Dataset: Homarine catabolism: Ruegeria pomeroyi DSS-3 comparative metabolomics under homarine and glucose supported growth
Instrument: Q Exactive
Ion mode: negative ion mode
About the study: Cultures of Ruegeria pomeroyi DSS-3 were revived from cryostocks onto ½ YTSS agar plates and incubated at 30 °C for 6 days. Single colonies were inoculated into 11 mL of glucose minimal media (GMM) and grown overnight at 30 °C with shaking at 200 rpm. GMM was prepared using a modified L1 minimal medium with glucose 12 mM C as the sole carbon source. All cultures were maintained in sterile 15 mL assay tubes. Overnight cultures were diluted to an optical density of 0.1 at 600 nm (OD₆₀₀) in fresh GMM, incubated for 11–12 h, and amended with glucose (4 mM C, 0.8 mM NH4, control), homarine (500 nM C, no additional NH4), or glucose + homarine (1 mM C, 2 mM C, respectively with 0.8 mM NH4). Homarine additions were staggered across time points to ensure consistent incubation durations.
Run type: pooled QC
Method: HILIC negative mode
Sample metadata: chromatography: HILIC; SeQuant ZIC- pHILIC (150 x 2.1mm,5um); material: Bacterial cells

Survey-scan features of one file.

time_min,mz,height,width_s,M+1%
6.03,191.057,3.0e4,7,-
6.03,109.051,3.0e4,7,-
6.05,139.058,2.2e5,25,-
6.05,61.017,6.4e4,4,-
6.05,90.970,3.7e4,25,-
6.05,108.038,3.7e4,10,-
6.05,474.286,3.6e4,36,-
6.05,172.121,3.2e4,15,-
6.05,71.013,3.0e4,16,-
6.06,139.974,3.0e4,19,-
6.08,93.033,1.2e5,59,-
6.08,121.003,3.1e4,32,-
6.09,191.093,3.7e4,9,-
6.11,210.059,7.3e4,27,-
6.11,219.044,3.3e4,26,-
6.11,257.239,3.3e4,18,-
6.13,67.029,6.8e4,11,-
6.13,138.030,3.2e4,25,-
6.14,115.006,5.0e4,46,-
6.17,243.062,6.5e4,24,-
6.19,200.094,4.7e4,38,-
6.19,258.921,3.5e4,64,-
6.19,151.061,3.2e4,11,-
6.19,156.056,3.1e4,15,-
6.19,94.040,3.0e4,9,-
6.20,98.023,1.0e5,38,-
6.20,306.058,4.5e4,21,-
6.20,150.030,3.6e4,22,-
6.20,158.071,3.5e4,11,-
6.20,100.003,3.1e4,7,-
6.20,283.637,3.1e4,143,-
6.22,66.008,1.2e5,11,-
6.22,115.075,1.0e5,14,-
6.22,61.036,9.0e4,14,-
6.22,61.017,5.8e4,15,-
6.22,94.029,4.0e4,6,-
6.22,210.078,3.8e4,7,-
6.22,61.037,3.4e4,7,-
6.23,111.019,1.4e5,27,-
6.23,139.050,3.5e4,11,-
6.23,104.024,3.4e4,9,-
6.27,285.271,3.0e4,26,-
6.28,214.080,9.2e4,70,-
6.28,227.325,3.4e4,17,-
6.30,135.970,4.4e4,35,-
6.35,214.081,7.7e4,5,-
6.38,61.017,4.3e4,10,-
6.39,292.192,8.4e4,269,-
6.39,201.089,3.1e4,12,-
6.41,204.088,3.6e4,11,-
6.43,140.985,7.2e4,24,-
6.43,227.324,3.3e4,5,-
6.43,87.019,3.2e4,56,-
6.44,160.051,4.5e4,37,-
6.46,135.055,4.2e4,16,-
6.46,110.024,3.6e4,43,-
6.46,129.055,3.5e4,31,-
6.46,294.179,3.4e4,28,-
6.48,115.075,1.1e5,29,-
6.48,71.013,3.0e4,10,-
6.49,87.044,1.2e5,213,-
6.49,171.102,3.4e4,47,-
6.51,183.067,4.2e4,26,-
6.51,118.004,3.3e4,36,-
6.51,339.200,3.3e4,12,-
6.51,150.030,3.2e4,20,-
6.53,135.970,4.0e4,26,-
6.54,171.067,1.9e5,29,-
6.54,162.066,1.3e5,27,-
6.54,144.056,1.3e5,18,-
6.54,108.055,1.2e5,14,-
6.54,96.055,1.2e5,38,-
6.54,93.008,1.1e5,13,-
6.54,239.140,1.1e5,468,-
6.54,161.082,6.7e4,13,-
6.54,164.046,5.9e4,4,-
6.54,174.078,5.8e4,8,-
6.54,98.035,4.8e4,7,-
6.54,84.027,4.5e4,21,-
6.54,84.019,4.5e4,11,-
6.54,191.093,4.3e4,15,-
6.54,158.046,3.9e4,15,-
6.54,201.077,3.8e4,17,-
6.54,156.056,3.7e4,14,-
6.54,123.066,3.7e4,33,-
6.54,158.071,3.6e4,12,-
6.54,137.046,3.2e4,8,-
6.54,148.062,3.2e4,13,-
6.54,176.082,3.1e4,15,-
6.54,210.078,3.0e4,18,-
6.54,100.003,3.0e4,29,-
6.54,84.044,3.0e4,8,-
6.56,88.987,3.3e4,21,-
6.56,257.239,3.1e4,8,-
6.57,132.019,3.9e4,132,-
6.57,160.062,3.7e4,36,-
6.57,85.039,3.7e4,14,-
6.57,121.003,3.3e4,11,-
6.57,144.974,3.2e4,10,-
6.61,61.026,3.6e4,22,-
6.61,99.925,3.2e4,9,-
6.61,61.010,3.1e4,12,-
6.62,184.062,4.6e4,39,-
6.62,191.057,3.2e4,24,-
6.62,300.904,3.0e4,17,-
6.64,61.115,1.6e5,26,-
6.64,85.028,1.3e5,205,-
6.64,61.026,3.6e4,29,-
6.65,195.905,4.3e4,57,-
6.65,129.055,3.2e4,27,-
6.67,272.883,3.4e4,75,-
6.69,225.089,4.6e4,45,-
6.70,61.004,5.8e4,27,-
6.70,216.088,4.7e4,36,-
6.70,82.960,3.2e4,12,-
6.72,157.011,3.3e4,13,-
6.72,336.899,3.0e4,14,-
6.74,164.082,4.6e4,20,-
6.74,89.013,3.3e4,34,-
6.77,213.074,9.0e4,6,-
6.77,474.286,3.8e4,19,-
6.77,170.081,3.2e4,22,-
6.77,117.091,3.1e4,10,-
6.78,214.081,8.7e4,16,-
6.80,102.055,1.0e5,135,-
6.80,76.011,4.2e4,13,-
6.80,292.891,3.2e4,42,-
6.82,160.062,4.1e4,9,-
6.83,115.002,4.2e4,82,-
6.85,313.931,3.7e4,57,-
6.86,61.007,2.9e4,16,-
6.90,85.039,3.2e4,14,-
6.91,169.097,8.6e4,123,-
6.91,82.960,3.1e4,4,-
6.93,166.956,4.9e4,65,-
6.93,84.019,3.8e4,24,-
6.93,108.995,3.3e4,24,-
6.94,312.011,3.3e4,44,-
6.94,61.027,3.2e4,16,-
6.96,225.089,5.2e4,10,-
6.96,120.019,4.3e4,14,-
6.96,116.034,4.2e4,29,-
6.96,174.078,4.1e4,14,-
6.96,210.078,3.8e4,9,-
6.97,204.088,3.5e4,9,-
6.97,72.992,3.1e4,23,-
6.97,158.071,3.0e4,10,-
6.97,156.056,3.0e4,7,-
7.01,228.931,5.6e4,69,-
7.07,159.077,6.8e4,24,-
7.10,61.036,4.5e4,19,-
7.10,61.004,3.9e4,12,-
7.10,119.034,3.0e4,8,-
7.12,78.918,3.7e4,85,-
7.12,88.987,3.7e4,23,-
7.13,272.019,3.9e4,38,-
7.16,156.056,5.3e4,21,-
7.16,250.036,3.6e4,37,-
7.18,61.017,6.9e4,6,-
7.20,206.163,3.6e4,21,-
7.20,72.992,3.5e4,57,-
7.21,265.157,3.0e4,9,-
7.24,76.987,6.2e4,7,-
7.24,127.050,5.3e4,10,-
7.24,137.046,3.7e4,8,-
7.26,215.128,3.7e4,18,-
7.27,118.040,2.7e5,6,-
7.27,105.045,2.4e5,20,-
7.27,175.062,1.9e5,9,-
7.27,147.067,1.9e5,11,-
7.27,162.066,1.6e5,7,-
7.27,119.024,1.1e5,5,-
7.27,121.040,1.0e5,17,-
7.27,190.073,1.0e5,6,-
7.27,179.057,1.0e5,6,-
7.27,164.046,8.8e4,6,-
7.27,90.009,8.3e4,11,-
7.27,178.061,6.8e4,9,-
7.27,191.057,6.5e4,10,-
7.27,213.088,6.2e4,11,-
7.27,148.062,5.8e4,6,-
7.27,204.089,5.5e4,11,-
7.27,164.082,5.4e4,19,-
7.27,151.050,4.8e4,15,-
7.27,120.019,4.8e4,10,-
7.27,211.073,4.5e4,6,-
7.27,94.029,4.5e4,7,-
7.27,228.089,4.4e4,10,-
7.27,138.030,4.3e4,45,-
7.27,126.030,4.3e4,11,-
7.27,176.082,4.2e4,10,-
7.27,188.057,4.2e4,10,-
7.27,158.071,4.0e4,13,-
7.30,130.086,5.8e4,14,-
7.30,61.017,4.9e4,7,-
7.30,180.957,4.1e4,45,-
7.30,129.055,3.3e4,45,-
7.30,85.998,3.1e4,34,-
7.32,84.989,3.1e4,29,-
7.34,68.994,3.4e4,38,-
